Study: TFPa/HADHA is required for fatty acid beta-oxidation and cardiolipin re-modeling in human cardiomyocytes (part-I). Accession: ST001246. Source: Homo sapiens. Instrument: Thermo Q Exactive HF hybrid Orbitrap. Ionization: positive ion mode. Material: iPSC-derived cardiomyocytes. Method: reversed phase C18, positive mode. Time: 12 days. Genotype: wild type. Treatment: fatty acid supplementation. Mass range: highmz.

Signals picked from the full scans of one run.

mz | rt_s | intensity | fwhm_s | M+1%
1546.5640 | 281 | 3.9e4 | 2 | -
1614.0319 | 281 | 4.0e4 | 2 | -
1902.8515 | 281 | 3.5e4 | 2 | -
1904.8568 | 281 | 3.5e4 | 2 | -
1561.0258 | 281 | 1.5e5 | 2 | 107
1539.0326 | 281 | 1.3e5 | 2 | 131
1295.7838 | 281 | 8.4e4 | 3 | 60
1569.0636 | 281 | 8.1e4 | 4 | -
1478.0765 | 281 | 6.8e4 | 2 | -
1255.7686 | 281 | 5.2e4 | 4 | 60
1597.0329 | 281 | 4.6e4 | 2 | -
1850.8523 | 281 | 3.7e4 | 2 | -
1924.8405 | 281 | 3.7e4 | 2 | -
1510.0773 | 282 | 3.0e5 | 2 | 88
1484.0689 | 282 | 2.5e5 | 2 | 86
1534.0796 | 282 | 2.4e5 | 2 | 99
1518.0720 | 282 | 2.2e5 | 3 | 73
1493.0126 | 282 | 1.9e5 | 2 | -
1503.0614 | 282 | 1.7e5 | 2 | 90
1637.0646 | 282 | 1.6e5 | 3 | 88
1590.1502 | 282 | 1.6e5 | 3 | -
1525.0420 | 282 | 1.5e5 | 2 | 89
1551.0598 | 282 | 1.5e5 | 3 | 103
1529.0780 | 282 | 1.2e5 | 3 | 103
1517.0451 | 282 | 1.2e5 | 2 | -
1535.5615 | 282 | 5.9e4 | 3 | -
1514.5511 | 282 | 5.7e4 | 3 | -
1591.0409 | 282 | 5.4e4 | 5 | 119
1620.9954 | 282 | 4.9e4 | 2 | 84
1930.8334 | 282 | 4.9e4 | 2 | 92
1618.9985 | 282 | 4.9e4 | 4 | -
1883.8423 | 282 | 4.7e4 | 2 | -
1578.5482 | 282 | 4.7e4 | 2 | -
1537.5554 | 282 | 4.7e4 | 3 | -
1511.5796 | 282 | 4.5e4 | 3 | -
1461.5671 | 282 | 4.1e4 | 2 | 119
1497.5491 | 282 | 4.1e4 | 2 | -
1555.5541 | 282 | 3.9e4 | 2 | -
1562.5589 | 282 | 3.8e4 | 3 | 101
1484.5752 | 282 | 3.7e4 | 2 | -
1471.0955 | 282 | 3.1e5 | 3 | 61
1468.0335 | 282 | 1.8e5 | 2 | 92
1490.0203 | 282 | 1.2e5 | 2 | 113
1434.5548 | 282 | 8.1e4 | 2 | 67
1502.0460 | 282 | 7.0e4 | 1 | -
1423.0622 | 282 | 6.3e4 | 1 | 138
1486.5722 | 282 | 6.3e4 | 2 | -
1474.5762 | 282 | 5.9e4 | 2 | -
1572.1269 | 282 | 5.1e4 | 2 | -
1907.8521 | 282 | 4.6e4 | 4 | -
1956.8117 | 282 | 4.1e4 | 2 | -
1422.0756 | 282 | 4.0e4 | 2 | -
1926.8194 | 282 | 3.8e4 | 2 | -
1461.0458 | 282 | 3.6e4 | 1 | -
1458.1074 | 282 | 2.6e5 | 2 | -
1615.0737 | 282 | 1.4e5 | 3 | 98
1233.7857 | 282 | 9.9e4 | 3 | 92
1273.8024 | 282 | 8.0e4 | 3 | 59
1500.5618 | 282 | 4.1e4 | 1 | -
1921.8494 | 282 | 4.1e4 | 4 | -
1951.8298 | 282 | 3.9e4 | 3 | -
1612.5509 | 282 | 3.8e4 | 1 | -
1593.0995 | 283 | 2.2e5 | 3 | 98
1619.1177 | 283 | 1.6e5 | 1 | 100
1641.0944 | 283 | 1.0e5 | 2 | 95
1564.0238 | 283 | 9.7e4 | 3 | -
1650.0736 | 283 | 8.0e4 | 1 | 46
1476.0933 | 283 | 7.3e4 | 3 | -
1600.0526 | 283 | 7.1e4 | 3 | -
1510.5576 | 283 | 6.0e4 | 2 | 128
1367.0571 | 283 | 4.8e4 | 1 | 70
1498.5653 | 283 | 4.5e4 | 2 | -
1885.8566 | 283 | 4.0e4 | 1 | -
1552.5579 | 283 | 3.9e4 | 4 | -
1591.5447 | 283 | 3.6e4 | 4 | -
1588.5586 | 283 | 3.5e4 | 4 | -
1413.1660 | 283 | 1.5e5 | 2 | 44
1664.0807 | 283 | 8.0e4 | 3 | 68
1573.0267 | 283 | 6.9e4 | 3 | -
1396.3125 | 283 | 5.0e4 | 3 | 171
1539.5510 | 283 | 5.0e4 | 4 | -
1504.0846 | 283 | 1.1e5 | 2 | -
1645.0059 | 283 | 9.4e4 | 2 | 85
1586.0707 | 283 | 8.3e4 | 2 | -
1582.0268 | 283 | 7.3e4 | 5 | -
1428.0422 | 283 | 4.9e4 | 2 | 100
1576.5542 | 283 | 4.8e4 | 4 | -
1614.5427 | 283 | 4.3e4 | 3 | -
1220.2789 | 283 | 4.2e4 | 2 | 90
1599.5732 | 283 | 3.9e4 | 3 | 185
1234.2819 | 284 | 3.6e4 | 3 | -
1577.0661 | 284 | 2.9e5 | 3 | 85
1601.0654 | 284 | 1.1e5 | 8 | 92
1542.0620 | 284 | 9.0e4 | 4 | -
1597.0580 | 284 | 7.8e4 | 4 | 77
1657.0756 | 284 | 6.8e4 | 4 | 68
1715.0293 | 284 | 6.6e4 | 3 | 82
1670.0541 | 284 | 6.0e4 | 3 | -
1660.0872 | 284 | 5.8e4 | 6 | 94
1667.0169 | 284 | 4.4e4 | 3 | 124
